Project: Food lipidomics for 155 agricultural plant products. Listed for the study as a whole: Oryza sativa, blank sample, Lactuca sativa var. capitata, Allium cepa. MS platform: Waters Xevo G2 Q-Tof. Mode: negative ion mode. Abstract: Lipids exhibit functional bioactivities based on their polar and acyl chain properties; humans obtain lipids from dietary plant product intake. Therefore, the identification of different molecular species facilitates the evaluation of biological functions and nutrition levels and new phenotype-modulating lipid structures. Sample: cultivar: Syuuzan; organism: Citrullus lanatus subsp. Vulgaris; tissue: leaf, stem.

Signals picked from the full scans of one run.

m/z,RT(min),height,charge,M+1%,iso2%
189.863,12.60,2.0e2,-,-,-
255.823,12.60,2.5e2,-,-,-
243.898,12.61,2.5e2,-,-,-
148.054,12.61,2.3e2,-,-,-
697.479,12.62,2.6e2,-,-,-
123.058,12.62,2.6e2,-,-,-
187.944,12.62,2.1e2,-,-,-
322.721,12.62,4.2e2,-,-,-
182.840,12.62,4.0e2,-,-,-
219.849,12.62,2.4e2,-,-,-
691.440,12.63,4.6e2,-,-,-
672.461,12.63,3.5e2,-,-,-
238.869,12.63,2.3e2,-,-,-
195.811,12.64,5.4e2,-,-,-
245.899,12.64,2.1e2,-,-,-
671.463,12.65,7.4e2,-,-,-
101.937,12.65,5.8e2,-,-,-
157.930,12.65,2.0e2,-,-,-
180.836,12.65,6.9e2,-,-,-
692.431,12.65,1.9e2,-,-,-
322.716,12.66,4.1e2,-,-,-
187.944,12.66,2.5e2,-,-,-
137.011,12.66,2.1e2,-,-,-
696.475,12.67,2.7e2,-,-,-
212.849,12.67,2.7e2,-,-,-
672.464,12.67,4.2e2,-,-,-
255.822,12.67,2.9e2,-,-,-
245.896,12.68,2.0e2,-,-,-
107.024,12.68,2.3e2,-,-,-
137.037,12.68,2.0e2,-,-,-
197.810,12.69,3.9e2,-,-,-
695.470,12.69,5.8e2,-,-,-
320.716,12.69,5.4e2,-,-,-
144.883,12.69,5.0e2,-,-,-
219.843,12.69,4.2e2,-,-,-
106.041,12.70,2.4e2,-,-,-
284.755,12.70,2.5e2,-,-,-
182.833,12.71,2.7e2,-,-,-
199.804,12.71,2.2e2,-,-,-
164.897,12.71,2.0e2,-,-,-
695.463,12.72,6.7e2,-,-,-
696.458,12.72,2.0e2,-,-,-
672.480,12.72,2.7e2,-,-,-
673.481,12.72,2.3e2,-,-,-
255.826,12.72,2.9e2,-,-,-
142.885,12.72,2.2e2,-,-,-
299.204,12.72,2.2e2,-,-,-
754.433,12.74,2.6e2,1,38,-
142.038,12.74,2.4e2,-,-,-
142.880,12.74,2.0e2,-,-,-
691.433,12.75,5.4e2,1,51,-
174.955,12.75,2.3e2,-,-,-
221.845,12.75,3.7e2,-,-,-
197.807,12.76,3.4e2,-,-,-
695.471,12.76,4.7e2,-,-,-
136.054,12.76,3.8e2,-,-,-
142.885,12.76,3.5e2,-,-,-
261.894,12.76,3.8e2,-,-,-
130.040,12.76,2.8e2,-,-,-
137.029,12.76,2.0e2,-,-,-
134.034,12.77,3.4e2,-,-,-
257.820,12.77,2.6e2,-,-,-
106.043,12.77,2.2e2,-,-,-
670.445,12.78,5.3e2,-,-,-
243.904,12.78,4.1e2,-,-,-
221.840,12.78,3.4e2,-,-,-
320.719,12.78,3.5e2,-,-,-
144.881,12.78,3.3e2,-,-,-
219.847,12.79,6.9e2,-,-,-
322.719,12.79,3.9e2,-,-,-
107.027,12.80,2.4e2,-,-,-
107.023,12.80,3.4e2,-,-,-
123.054,12.80,3.0e2,-,-,-
320.725,12.81,6.2e2,-,-,-
121.040,12.81,5.5e2,-,-,-
696.476,12.81,2.1e2,-,-,-
137.034,12.82,2.1e2,-,-,-
197.809,12.82,2.1e2,-,-,-
732.451,12.82,1.9e2,-,-,-
160.843,12.83,2.4e2,-,-,-
134.039,12.83,2.4e2,-,-,-
691.433,12.83,6.3e2,-,-,-
221.843,12.83,3.3e2,-,-,-
691.421,12.84,4.5e2,-,-,-
146.965,12.84,3.6e2,-,-,-
299.200,12.84,2.4e2,-,-,-
672.478,12.84,3.6e2,-,-,-
697.477,12.84,2.8e2,-,-,-
698.485,12.84,2.6e2,-,-,-
695.465,12.86,7.5e2,-,-,-
692.435,12.86,2.7e2,-,-,-
322.720,12.86,3.1e2,-,-,-
243.895,12.86,3.6e2,-,-,-
671.467,12.87,7.3e2,-,-,-
322.713,12.87,5.7e2,-,-,-
696.458,12.87,2.1e2,-,-,-
162.838,12.89,3.0e2,-,-,-
695.453,12.89,6.1e2,-,-,-
142.880,12.89,2.7e2,-,-,-
137.010,12.89,2.6e2,-,-,-
106.042,12.89,2.6e2,-,-,-
257.817,12.89,1.9e2,-,-,-
189.860,12.89,2.8e2,-,-,-
673.474,12.89,2.1e2,-,-,-
261.898,12.90,2.6e2,-,-,-
692.441,12.90,2.4e2,-,-,-
191.858,12.90,2.1e2,-,-,-
142.884,12.90,3.7e2,-,-,-
243.901,12.91,4.3e2,-,-,-
158.974,12.92,3.3e2,-,-,-
324.705,12.92,2.8e2,-,-,-
255.818,12.92,2.5e2,-,-,-
107.029,12.92,2.0e2,-,-,-
245.900,12.92,1.9e2,-,-,-
672.466,12.92,3.7e2,-,-,-
162.843,12.92,2.2e2,-,-,-
304.918,12.93,3.2e2,-,-,-
695.465,12.93,6.4e2,-,-,-
693.450,12.94,6.7e2,1,42,-
189.862,12.94,3.0e2,-,-,-
136.049,12.94,2.5e2,-,-,-
320.718,12.94,4.1e2,-,-,-
107.024,12.95,2.0e2,-,-,-
669.447,12.96,6.8e2,-,-,-
671.460,12.96,5.0e2,-,-,-
162.839,12.96,3.5e2,-,-,-
158.978,12.96,2.8e2,-,-,-
221.848,12.96,2.8e2,-,-,-
261.895,12.96,2.8e2,-,-,-
697.481,12.97,2.1e2,-,-,-
693.457,12.97,5.2e2,-,-,-
320.713,12.97,4.9e2,-,-,-
148.051,12.97,2.2e2,-,-,-
189.860,12.97,3.4e2,-,-,-
123.059,12.97,3.4e2,-,-,-
263.894,12.97,2.3e2,-,-,-
106.042,12.97,1.9e2,-,-,-
136.053,12.99,2.1e2,-,-,-
322.714,12.99,3.9e2,-,-,-
695.454,12.99,2.6e2,-,-,-
691.437,13.00,4.7e2,-,-,-
693.447,13.01,4.0e2,-,-,-
146.966,13.02,5.0e2,-,-,-
144.884,13.02,2.5e2,-,-,-
137.009,13.02,2.9e2,-,-,-
219.843,13.02,5.4e2,-,-,-
160.842,13.02,2.5e2,-,-,-
158.975,13.03,3.2e2,-,-,-
189.859,13.03,3.1e2,-,-,-
134.034,13.03,2.4e2,-,-,-
671.470,13.03,6.0e2,-,-,-
672.462,13.03,2.9e2,-,-,-
320.719,13.04,4.6e2,-,-,-
187.857,13.04,2.4e2,-,-,-
324.717,13.05,2.6e2,-,-,-
162.839,13.05,2.6e2,-,-,-
134.868,13.06,2.8e2,-,-,-
142.882,13.06,2.1e2,-,-,-
670.458,13.06,3.4e2,-,-,-
107.027,13.06,2.3e2,-,-,-
221.846,13.07,3.2e2,-,-,-
134.865,13.07,3.2e2,-,-,-
187.861,13.08,5.2e2,-,-,-
261.894,13.08,2.2e2,-,-,-
130.968,13.08,2.9e2,-,-,-
158.975,13.08,2.2e2,-,-,-
219.847,13.09,5.4e2,-,-,-
257.821,13.09,2.0e2,-,-,-
261.889,13.10,3.8e2,-,-,-
137.010,13.10,2.1e2,-,-,-
322.716,13.10,4.6e2,-,-,-
123.056,13.10,2.6e2,-,-,-
691.429,13.10,2.0e2,-,-,-
132.868,13.11,2.9e2,-,-,-
324.709,13.11,2.7e2,-,-,-
142.886,13.11,2.2e2,-,-,-
162.840,13.12,5.1e2,-,-,-
694.453,13.12,2.0e2,-,-,-
134.867,13.12,2.9e2,-,-,-
182.924,13.12,2.0e2,-,-,-
174.955,13.13,3.8e2,-,-,-
320.718,13.13,2.8e2,-,-,-
180.919,13.14,2.4e2,-,-,-
160.844,13.14,3.2e2,-,-,-
261.894,13.15,2.1e2,-,-,-
160.840,13.16,3.1e2,-,-,-
121.044,13.16,2.2e2,-,-,-
162.840,13.16,3.8e2,-,-,-
141.870,13.16,2.3e2,-,-,-
320.722,13.17,2.6e2,-,-,-
669.453,13.17,3.2e2,-,-,-
123.058,13.17,1.9e2,-,-,-
144.882,13.18,3.4e2,-,-,-
182.918,13.18,2.4e2,-,-,-
121.040,13.18,2.4e2,-,-,-
174.955,13.19,4.3e2,-,-,-
197.809,13.19,3.2e2,-,-,-
219.847,13.19,4.7e2,-,-,-
243.901,13.19,2.2e2,-,-,-
243.907,13.20,3.1e2,-,-,-
